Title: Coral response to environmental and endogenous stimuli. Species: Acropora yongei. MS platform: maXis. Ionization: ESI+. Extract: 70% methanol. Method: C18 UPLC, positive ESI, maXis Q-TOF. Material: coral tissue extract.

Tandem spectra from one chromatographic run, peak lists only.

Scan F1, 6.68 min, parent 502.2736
strong (>30%): 339.289 459.244 460.240
medium (5-30%): 104.107 109.065 145.998 163.011 179.038 192.010 192.123 195.002 269.181 313.274 341.304 361.226 381.135 433.255 459.332

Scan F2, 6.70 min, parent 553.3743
strong (>30%): 227.201
medium (5-30%): 118.001 176.116 184.071 228.199 229.214 309.141 320.259 444.251 488.327 497.295
weak (<5%): 153.055 168.078 200.944 335.132 419.297 465.275 551.343

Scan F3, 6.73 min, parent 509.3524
strong (>30%): 184.075 227.201
medium (5-30%): 104.113 109.105 153.023 167.135 207.098 221.133 225.113 228.203 228.232 267.088 283.005 330.680 338.303 469.327 507.307 507.327

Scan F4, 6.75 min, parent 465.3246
strong (>30%): 227.200
medium (5-30%): 125.004 151.108 159.116 184.073 185.137 225.170 228.202 229.207 235.148 307.219 322.148 351.272 355.218 417.156 437.319 447.281 463.302

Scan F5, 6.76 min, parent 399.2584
strong (>30%): 106.074 125.002 136.115 144.037 153.015 161.093 169.018 175.145 180.100 184.073 247.072 250.950 257.069 273.142 275.958 297.056 322.959 373.231

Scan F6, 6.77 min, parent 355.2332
strong (>30%): 104.107 105.068 109.071 155.000 157.107 178.012 184.073 195.036 207.121 211.026 231.049 233.074 235.136 236.058 273.004 295.881 332.158 348.145

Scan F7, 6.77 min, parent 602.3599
strong (>30%): 419.311 543.306 544.308
medium (5-30%): 104.113 146.982 147.983 183.208 225.977 271.320 297.286 310.142 320.257 341.291 349.134 401.237 420.319 487.272 545.320

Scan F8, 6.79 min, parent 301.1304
strong (>30%): 104.107 112.990 136.931 184.074
medium (5-30%): 118.920 133.104 154.941 158.046 162.945 166.061 180.958 185.078 192.955 198.965 200.000 210.969 226.020 240.031

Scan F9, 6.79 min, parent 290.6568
strong (>30%): 104.107 112.990 118.923 139.032 158.041 162.952 163.153 167.055 184.074 186.077 187.154 194.058 227.198 228.206 252.134 261.147 280.080 282.168

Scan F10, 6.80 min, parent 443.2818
strong (>30%): 104.107 137.136 144.095 166.067 171.116 173.096 184.076 199.145 205.001 207.115 243.177 249.081 250.173 269.188 285.186 292.130 311.226 367.081

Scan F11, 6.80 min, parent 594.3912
strong (>30%): 184.073
medium (5-30%): 104.106 114.054 124.997 160.060 185.078 198.968 212.088 268.055 271.208 281.133 341.306 344.220 379.128 464.365 468.723 482.350 494.693

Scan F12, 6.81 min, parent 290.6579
strong (>30%): 95.088 96.086 104.106 112.990 130.022 136.931 158.041 167.037 178.030 184.073 192.958 195.030 201.119 224.102 227.199 237.098 270.137 273.000

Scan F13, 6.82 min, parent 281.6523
strong (>30%): 112.990 149.024 184.071
medium (5-30%): 63.886 104.108 121.018 125.000 136.930 147.113 148.034 152.032 180.956 185.079 192.957 210.965 212.973 227.142 258.038

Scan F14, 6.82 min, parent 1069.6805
strong (>30%): 546.352
medium (5-30%): 104.105 184.078 185.131 348.252 355.281 395.174 524.368 525.360 547.367 562.329 588.252 608.282 770.486 771.247 814.296 925.517 1067.610

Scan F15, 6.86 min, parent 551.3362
strong (>30%): 107.962 116.014 120.969 170.083 184.072 195.009 226.186 285.112 296.066 307.191 310.314 326.175 327.903 331.683 338.238 341.305 464.164 467.209

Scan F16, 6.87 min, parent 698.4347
strong (>30%): 184.073
medium (5-30%): 185.075 259.080 365.197 381.189 381.287 436.293 457.248 464.138 481.298 547.824 571.346 637.290 678.376 680.458 696.345 696.416 696.457

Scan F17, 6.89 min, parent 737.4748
strong (>30%): 184.073
medium (5-30%): 185.078 186.072 216.074 237.114 306.152 307.121 319.214 339.304 350.376 421.275 448.868 490.272 508.186 679.365 717.493 734.404 735.410

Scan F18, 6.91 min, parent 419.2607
strong (>30%): 125.100 143.093 162.097 184.072 228.981
medium (5-30%): 107.082 111.079 166.066 172.997 180.094 185.077 193.119 198.977 229.071 275.198 293.133 317.180 325.216

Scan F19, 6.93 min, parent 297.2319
strong (>30%): 104.107 112.992 118.921 130.024 136.930 154.942 162.944 180.955 183.137 184.073 192.955 210.965
medium (5-30%): 97.062 145.097 169.160 216.975 228.974 236.977

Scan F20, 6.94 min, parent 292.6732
strong (>30%): 104.106 112.990 184.075 192.957 210.967 228.984
medium (5-30%): 118.923 136.931 161.158 193.959 226.013 229.144 236.983 237.994 254.985 258.042 275.175 284.180

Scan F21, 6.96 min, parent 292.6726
strong (>30%): 104.108 109.100 112.990 136.933 162.946 184.075 192.959 210.970 228.981 232.133 240.025 244.027 252.033 254.138 274.743
medium (5-30%): 149.133 244.106 247.213

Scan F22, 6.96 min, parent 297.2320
strong (>30%): 104.106 112.991 139.030 162.945 184.072
medium (5-30%): 93.071 101.105 107.084 112.012 113.007 124.998 131.006 161.146 180.960 192.955 202.887 210.970 229.979

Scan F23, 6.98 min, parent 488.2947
strong (>30%): 445.266
medium (5-30%): 120.964 146.985 176.992 195.004 210.113 241.977 245.157 250.080 261.159 283.198 291.045 293.154 371.164 388.273 419.270 446.267 447.271

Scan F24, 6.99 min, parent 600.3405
strong (>30%): 184.075 473.295 532.375
medium (5-30%): 104.108 126.949 146.093 192.103 226.955 240.095 309.013 311.667 368.913 442.281 449.116 464.355 465.290 474.298 544.301

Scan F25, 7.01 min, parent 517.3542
strong (>30%): 95.053 104.105 158.965 175.148 184.068 195.003 240.046 348.149 372.189 381.185 389.164 395.103 414.267 447.167 459.301 464.356 500.281 515.318

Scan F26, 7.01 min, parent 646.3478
strong (>30%): 184.074 463.306
medium (5-30%): 125.031 147.988 167.050 197.084 207.998 246.091 335.244 416.717 417.217 433.731 585.309 586.330 587.299 588.289 589.292 644.396

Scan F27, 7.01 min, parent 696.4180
strong (>30%): 184.074
medium (5-30%): 185.074 341.304 509.337 510.380 694.430
weak (<5%): 104.107 127.111 144.042 165.111 195.122 363.263 389.667 465.251 481.333 513.380 637.351 638.386

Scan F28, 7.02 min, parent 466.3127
strong (>30%): 294.315 295.321 312.323
medium (5-30%): 95.088 104.107 155.025 184.075 228.981 238.179 263.196 272.087 280.000 312.132 365.135 367.081 421.251 423.173 463.319

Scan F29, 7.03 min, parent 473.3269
strong (>30%): 104.107 105.070 121.101 135.116 158.963 164.016 184.070 189.092 221.097 239.135 309.138 322.126 341.126 371.311 391.150 412.313 421.312 471.302

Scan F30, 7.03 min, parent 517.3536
strong (>30%): 118.087 151.106 168.083 182.060 184.072 185.074 195.002 198.991 203.145 226.953 241.071 262.909 325.650 370.050 377.824 463.036 515.320 515.370

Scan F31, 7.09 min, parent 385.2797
strong (>30%): 104.109 122.064 123.118 137.096 139.114 146.975 158.927 159.108 184.074 201.011 208.986 213.979 216.982 225.163 256.905 265.036 317.204 321.012

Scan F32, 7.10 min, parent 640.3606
strong (>30%): 184.073 341.302
medium (5-30%): 124.999 185.076 189.108 211.054 289.076 342.309 343.880 423.336 456.342 459.335 459.361 506.352 527.176 638.437
weak (<5%): 169.069 443.307

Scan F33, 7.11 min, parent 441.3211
strong (>30%): 109.100 121.100 143.084 157.100 159.116 169.099 171.115 173.135 183.116 184.118 185.130 199.146 209.132 211.146 239.177 253.197 277.195 279.210

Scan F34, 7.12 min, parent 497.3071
strong (>30%): 437.265
medium (5-30%): 184.070 226.946 247.153 249.040 285.158 327.228 344.182 353.172 354.220 355.254 360.230 402.754 430.268 438.268 439.068 439.271 457.326

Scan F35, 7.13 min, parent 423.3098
strong (>30%): 363.268
medium (5-30%): 131.084 157.103 158.103 159.117 175.147 184.070 207.115 232.120 235.147 245.145 251.052 251.181 263.070 342.195 343.961 364.269 365.272

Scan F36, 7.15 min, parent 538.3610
strong (>30%): 184.073 437.267 438.272
medium (5-30%): 100.081 105.106 109.104 159.086 198.985 201.125 203.108 257.152 288.969 320.211 355.322 480.303 499.311 520.379 538.368

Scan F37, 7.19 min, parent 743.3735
strong (>30%): 184.073 483.368 484.370
medium (5-30%): 125.056 199.094 217.110 486.384 561.352 683.347 685.401
weak (<5%): 144.080 185.074 207.999 377.236 416.197 492.398 570.204 686.403

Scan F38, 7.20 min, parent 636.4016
strong (>30%): 184.072
medium (5-30%): 185.079 196.074 226.954 308.119 340.262 377.243 408.225 500.357 574.335 575.327
weak (<5%): 126.055 155.179 219.142 403.190 473.384 485.226 525.414

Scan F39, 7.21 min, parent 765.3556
strong (>30%): 184.071 283.018 505.348 506.357 730.474
medium (5-30%): 184.121 226.952 249.096 285.016 325.118 389.784 449.310 463.283 483.365 544.765 709.363 762.493 763.495

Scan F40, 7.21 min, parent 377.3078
strong (>30%): 157.101
medium (5-30%): 104.109 107.086 111.114 129.068 158.104 159.118 160.121 169.105 171.120 172.123 180.987 181.029 183.117 269.071 283.238 319.224 334.144

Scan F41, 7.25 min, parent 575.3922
strong (>30%): 51.964 109.972 137.131 145.066 150.126 166.051 173.013 180.094 238.920 241.201 303.241 306.145 358.342 373.192 396.335 445.246 484.311 573.366

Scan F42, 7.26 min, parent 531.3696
strong (>30%): 111.134 131.007 140.138 158.975 184.072 290.212 339.292 356.885 391.788 405.652 417.213 424.710 435.313 441.316 459.249 473.294 487.340 529.338

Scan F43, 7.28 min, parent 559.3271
strong (>30%): 113.025 172.121 184.071 208.934 218.915 220.936 222.991 267.266 273.151 307.155 343.227 354.343 359.218 413.258 459.274 483.311 541.361 557.356

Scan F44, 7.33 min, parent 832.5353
strong (>30%): 184.072
medium (5-30%): 104.105 158.965 161.130 177.102 185.073 221.120 226.951 239.100 373.212 533.343 552.859 666.360 766.358 811.551 812.544 829.376 830.558

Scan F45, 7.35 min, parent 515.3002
strong (>30%): 125.002 142.085 167.065 173.143 192.948 193.119 208.035 214.153 242.067 245.157 252.013 258.068 293.072 375.151 404.786 411.310 444.162 477.310

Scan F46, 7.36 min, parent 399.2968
strong (>30%): 95.084 105.067 109.104 132.102 136.930 149.094 184.075 193.116 194.932 214.206 223.131 234.162 285.053 288.900 295.158 303.136 332.190 397.360

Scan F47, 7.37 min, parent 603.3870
strong (>30%): 155.006 201.003 226.950 288.914 289.141 291.246 315.092 335.291 337.237 341.307 352.074 365.276 445.277 450.873 463.344 518.091 554.771 601.408

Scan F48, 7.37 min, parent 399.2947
strong (>30%): 117.090 124.960 124.997 151.042 178.942 211.147 219.089 229.074 261.008 262.215 270.226 283.688 285.209 288.208 311.289 311.664 323.041 360.212

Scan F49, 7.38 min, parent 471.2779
strong (>30%): 184.074 469.328
medium (5-30%): 109.071 133.101 135.079 137.098 143.083 155.002 161.130 171.084 186.113 199.137 210.953 213.089 235.172 334.658 423.160 425.314

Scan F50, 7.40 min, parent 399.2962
strong (>30%): 97.015 153.017 172.955 176.152 184.070 185.077 194.944 195.122 199.145 201.045 201.859 215.136 217.099 239.061 251.186 321.255 338.246 365.322

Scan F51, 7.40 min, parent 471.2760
strong (>30%): 125.062 184.068 193.053 198.141 240.108 361.123 373.184 429.286 451.307 469.322 469.384
medium (5-30%): 139.011 207.064 207.118 299.031 337.200 357.212 399.220

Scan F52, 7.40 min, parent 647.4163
strong (>30%): 184.074 589.345
medium (5-30%): 146.980 165.072 167.104 183.871 288.907 303.997 405.267 426.208 435.303 462.363 465.358 474.185 520.540 550.402 586.378 599.240

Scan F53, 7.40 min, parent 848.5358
strong (>30%): 184.073
medium (5-30%): 138.058 166.998 185.077 196.004 249.072 361.229 376.289 482.358 592.408 607.453 662.427 796.562 825.385 830.555 831.546 845.419 846.555

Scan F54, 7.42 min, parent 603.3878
strong (>30%): 184.078 377.232 506.357
medium (5-30%): 146.983 147.033 194.939 207.098 207.995 249.106 255.094 262.920 263.102 320.178 326.164 379.213 433.283 466.313 531.333

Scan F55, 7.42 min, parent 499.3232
strong (>30%): 369.245 439.280 440.285
medium (5-30%): 118.091 142.083 155.015 177.089 177.127 184.074 185.081 226.948 242.120 247.197 295.182 329.667 456.328 482.353 497.365

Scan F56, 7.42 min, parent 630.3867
strong (>30%): 184.072 571.335 572.340
medium (5-30%): 96.071 185.082 201.037 350.689 365.325 366.315 369.330 385.264 398.377 410.202 425.370 625.319 627.404 628.360 628.406

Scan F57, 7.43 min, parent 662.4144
strong (>30%): 184.072
medium (5-30%): 104.106 147.082 154.088 185.071 194.122 197.083 224.087 286.096 288.911 295.155 321.312 356.242 356.362 411.759 484.398 550.359 563.326

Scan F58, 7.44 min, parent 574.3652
strong (>30%): 104.108 515.313 516.314
medium (5-30%): 105.106 119.008 146.983 166.163 167.073 184.070 196.952 233.116 234.153 235.987 331.262 369.334 439.694 514.283 574.370

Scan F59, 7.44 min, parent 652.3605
strong (>30%): 184.073 467.372
medium (5-30%): 127.072 185.078 200.952 201.112 230.066 354.298 357.204 365.314 421.270 468.377 469.379 539.385 542.738 578.350 650.452 650.510

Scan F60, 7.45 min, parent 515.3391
strong (>30%): 135.044 155.013 179.072 184.077 206.097 222.089 227.058 233.223 237.077 246.090 255.030 287.036 290.014 295.076 317.208 345.238 459.262 513.347
